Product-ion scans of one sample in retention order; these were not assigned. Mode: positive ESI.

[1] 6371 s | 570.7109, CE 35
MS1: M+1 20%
-----
207.1347  18
480.9321  97
496.7532  100
509.8835  11
514.0037  7
539.3366  65
541.2117  11
543.3943  22
547.3665  13
-----

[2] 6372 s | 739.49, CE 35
-----
649.7975  5
650.8613  8
665.5638  100
669.4289  8
693.1230  7
-----

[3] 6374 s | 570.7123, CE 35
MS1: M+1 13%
-----
403.4430  7
443.2146  9
468.9843  6
480.9279  57
496.6992  100
510.5547  6
525.1306  8
525.9932  7
541.2471  12
548.2132  34
562.9599  9
-----

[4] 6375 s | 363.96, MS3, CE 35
-----
273.9321  8
291.9318  5
318.8666  100
319.8564  97
-----

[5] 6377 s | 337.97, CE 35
-----
252.9461  7
263.9088  7
265.9921  13
310.3177  10
318.0997  100
320.0420  91
328.8640  25
-----

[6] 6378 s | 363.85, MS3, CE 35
-----
318.8971  100
319.9401  85
-----

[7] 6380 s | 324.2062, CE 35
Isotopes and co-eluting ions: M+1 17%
-----
268.1939  100
-----

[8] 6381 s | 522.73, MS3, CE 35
-----
416.5259  6
478.7766  100
496.3271  17
496.9864  5
-----

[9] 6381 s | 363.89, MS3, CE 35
-----
273.8128  5
318.8396  100
319.8615  81
-----

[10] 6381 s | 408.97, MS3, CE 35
-----
318.9198  100
319.8186  4
-----

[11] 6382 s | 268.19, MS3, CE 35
-----
212.0759  100
-----

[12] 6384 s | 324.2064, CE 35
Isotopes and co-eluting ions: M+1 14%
-----
212.1465  6
268.2118  100
287.9257  4
-----

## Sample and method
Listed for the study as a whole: food metagenome, blank sample
MS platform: LTQ-FT (Thermo Fisher Scientific)
Sample: food: Lactic acid bacteria beverages; organism: food metagenome
Title: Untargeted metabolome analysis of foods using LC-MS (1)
